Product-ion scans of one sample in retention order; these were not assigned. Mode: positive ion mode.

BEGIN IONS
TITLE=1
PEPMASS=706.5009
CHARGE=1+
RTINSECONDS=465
109.1013 37
121.1012 46
135.1167 34
237.2214 67
311.2581 101
329.2692 32
565.4826 999
565.5174 61
566.4861 215
END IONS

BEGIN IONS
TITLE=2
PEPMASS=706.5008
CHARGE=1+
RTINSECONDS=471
109.1012 33
121.1011 41
135.1168 43
219.2109 37
237.2213 84
251.2367 32
311.2581 102
329.2684 43
565.4825 999
565.5172 62
566.4860 198
END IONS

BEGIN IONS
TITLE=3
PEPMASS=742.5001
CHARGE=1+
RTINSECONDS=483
120.9662 109
123.0416 74
164.0082 140
209.0782 30
331.2609 338
332.2639 44
427.2220 235
579.4982 224
580.5003 45
601.4804 699
602.4839 156
619.4899 35
699.4572 999
700.4614 263
742.4984 175
END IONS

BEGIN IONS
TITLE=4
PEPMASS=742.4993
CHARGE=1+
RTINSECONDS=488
120.9661 91
123.0415 58
137.0572 32
164.0083 150
331.2606 312
427.2219 225
579.4981 236
580.5010 35
601.4801 713
602.4837 119
619.4893 57
699.4574 999
700.4605 177
742.5000 151
END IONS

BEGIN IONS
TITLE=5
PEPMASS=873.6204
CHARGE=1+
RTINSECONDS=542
315.1563 33
441.2976 904
442.3006 101
455.3132 999
456.3166 129
496.3394 32
END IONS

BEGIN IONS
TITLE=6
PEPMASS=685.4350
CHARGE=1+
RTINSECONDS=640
109.0156 49
121.0625 72
123.0417 256
132.1201 61
133.1553 64
137.0572 93
140.8525 51
181.0833 87
183.0626 71
195.0995 112
197.0779 87
209.0780 69
221.1151 57
239.0896 65
251.1251 74
267.1202 81
286.8926 80
311.1467 70
330.1528 67
445.2182 62
610.5922 62
685.4363 999
END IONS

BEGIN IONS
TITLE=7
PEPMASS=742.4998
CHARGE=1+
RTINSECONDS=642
120.9662 119
123.0416 52
164.0084 185
331.2609 320
427.2223 213
579.4982 205
580.5015 45
601.4803 713
602.4836 127
619.4907 65
699.4573 999
700.4606 228
742.4998 152
END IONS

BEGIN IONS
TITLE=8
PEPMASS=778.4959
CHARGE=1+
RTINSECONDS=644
123.0416 9
167.9798 140
181.9956 8
185.9902 14
195.0993 6
197.0782 6
226.0215 39
226.9515 7
317.2063 133
318.2106 13
331.2219 33
431.2166 9
441.2379 29
449.2062 5
463.2191 22
480.2466 7
492.2458 24
506.2618 116
507.2650 17
524.2720 9
735.4496 23
778.4960 999
END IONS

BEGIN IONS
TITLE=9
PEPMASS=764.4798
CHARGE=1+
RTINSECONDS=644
123.0414 14
137.0571 6
167.9798 122
185.9906 10
226.0216 38
255.1197 6
317.2064 195
318.2099 12
358.2359 6
427.2227 29
431.2152 8
449.2036 23
478.2296 6
492.2465 132
493.2493 12
506.2606 7
510.2548 13
572.2643 6
609.5458 21
721.4388 24
722.4428 9
764.4805 999
END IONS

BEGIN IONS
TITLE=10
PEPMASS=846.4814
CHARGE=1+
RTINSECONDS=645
167.9797 64
283.0188 117
317.2061 75
506.2619 60
764.4796 38
778.4959 999
779.4995 259
END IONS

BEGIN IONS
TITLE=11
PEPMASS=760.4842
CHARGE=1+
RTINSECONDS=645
123.0418 19
124.9376 10
137.0573 15
167.9797 106
181.0835 13
185.9902 40
195.0993 9
209.0782 9
226.9514 49
240.9671 10
313.2111 36
327.2267 14
339.2899 9
413.2061 33
427.2219 77
441.2389 18
449.2047 14
470.2654 12
478.2300 34
492.2461 93
493.2485 11
506.2615 15
618.5079 22
619.5284 48
620.5333 10
716.4838 39
717.4385 49
760.4859 999
END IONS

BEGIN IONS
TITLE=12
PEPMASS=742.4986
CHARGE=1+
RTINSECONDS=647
120.9661 118
164.0083 182
331.2607 323
332.2642 32
427.2218 216
579.4975 206
580.5010 35
601.4799 674
602.4828 124
619.4907 58
698.5026 31
699.4570 999
700.4604 194
742.4987 152
END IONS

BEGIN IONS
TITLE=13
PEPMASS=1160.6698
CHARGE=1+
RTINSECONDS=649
162.0761 240
265.2525 34
339.2894 35
422.1068 45
577.5193 999
578.5226 162
END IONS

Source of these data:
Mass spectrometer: Q Exactive
This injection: method: C18 reversed phase, positive mode DDA, Q Exactive; run type: blank
Dataset: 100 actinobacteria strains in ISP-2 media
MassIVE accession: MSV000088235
